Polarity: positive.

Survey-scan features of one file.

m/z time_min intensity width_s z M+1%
145.924 4.71 1.4e1 4 - -
464.123 4.73 3.9e1 4 - -
110.019 4.73 1.4e1 10 - -
186.951 4.74 3.8e1 5 - -
596.149 4.74 1.8e1 3 - -
186.956 4.76 3.3e1 4 - -
141.955 4.76 3.0e1 5 - -
141.959 4.77 3.8e1 12 - -
110.013 4.78 1.1e1 6 - -
112.014 4.79 2.0e1 8 - -
115.966 4.79 1.5e1 8 - -
182.959 4.80 1.1e1 5 - -
577.148 4.81 5.1e1 6 - -
130.965 4.83 4.9e1 4 - -
100.507 4.83 1.0e1 13 - -
854.118 4.85 3.9e1 2 - -
797.646 4.87 2.8e1 3 2 78
111.979 4.87 1.8e1 5 - -
809.598 4.87 1.5e1 3 - -
112.954 4.87 1.2e1 5 - -
177.051 4.88 6.5e1 5 - -
1594.301 4.88 3.8e1 3 - -
774.649 4.88 3.8e1 5 - -
776.388 4.88 2.1e1 3 - -
413.057 4.89 3.3e1 4 - -
565.114 4.89 1.7e1 7 - -
870.126 4.89 1.4e1 4 - -
414.064 4.90 1.9e1 3 - -
341.125 4.90 1.1e1 3 - -
141.960 4.90 3.6e1 2 - -
401.160 4.91 2.9e1 5 - -
112.017 4.91 1.8e1 6 - -
100.505 4.91 1.1e1 3 - -
347.071 4.92 5.7e1 4 - -
509.121 4.92 4.2e1 3 - -
525.126 4.92 1.5e1 4 - -
207.061 4.95 6.5e1 4 - -
577.154 4.95 5.7e1 5 - -
433.071 4.96 3.0e1 3 - -
596.152 4.96 1.6e1 6 - -
355.112 4.97 2.8e1 5 - -
273.168 4.97 2.1e1 5 - -
182.183 5.00 4.4e1 4 - -
671.174 5.01 4.7e1 6 - -
671.183 5.01 6.0e1 4 - -
158.006 5.02 1.3e1 4 - -
115.963 5.02 1.3e1 6 - -
510.229 5.03 1.7e1 5 - -
569.313 5.04 4.3e1 4 - -
638.174 5.04 2.6e1 4 - -
702.164 5.05 1.0e1 4 - -
655.170 5.06 4.6e1 3 - -
141.955 5.07 3.4e1 6 - -
237.108 5.07 1.0e1 4 - -
186.952 5.08 3.6e1 8 - -
630.061 5.08 9.1e0 4 - -
100.507 5.11 1.5e1 13 - -
599.139 5.11 1.3e1 4 - -
307.103 5.12 2.3e1 4 - -
157.999 5.12 1.6e1 17 - -
351.065 5.12 3.6e1 3 - -
114.970 5.12 1.1e1 6 - -
163.062 5.12 1.1e1 5 - -
595.163 5.13 6.7e1 3 - -
594.260 5.13 1.9e1 8 - -
787.197 5.14 6.1e1 5 1 57
569.183 5.14 4.5e1 3 - -
177.058 5.14 1.2e1 5 - -
801.213 5.16 6.6e1 4 1 45
594.269 5.18 2.5e1 4 - -
799.171 5.18 4.4e1 4 - -
639.179 5.18 3.2e1 5 - -
143.958 5.19 1.4e1 5 - -
503.192 5.20 2.2e1 6 - -
158.003 5.20 1.5e1 4 - -
186.954 5.21 3.6e1 18 - -
182.969 5.21 1.1e1 3 - -
145.924 5.22 1.3e1 5 - -
263.972 5.23 2.9e1 3 - -
105.033 5.23 2.0e1 3 - -
786.201 5.23 1.5e1 3 - -
123.044 5.24 1.5e1 3 - -
141.957 5.25 3.6e1 21 - -
111.983 5.25 1.7e1 5 - -
796.296 5.26 1.2e1 3 - -
525.115 5.29 3.3e1 5 - -
590.069 5.29 3.0e1 4 - -
771.216 5.29 2.7e1 6 - -
497.366 5.29 1.3e1 4 - -
843.157 5.29 1.2e1 4 - -
1531.288 5.29 4.1e1 4 - -
633.076 5.29 3.3e1 3 - -
899.120 5.29 1.5e1 2 - -
708.074 5.29 1.4e1 2 - -
1041.141 5.30 2.1e1 4 - -
636.014 5.30 1.8e1 3 - -
592.040 5.31 7.0e1 5 - -
830.166 5.31 4.5e1 5 - -
757.188 5.31 3.6e1 4 - -
469.033 5.31 1.9e1 5 - -
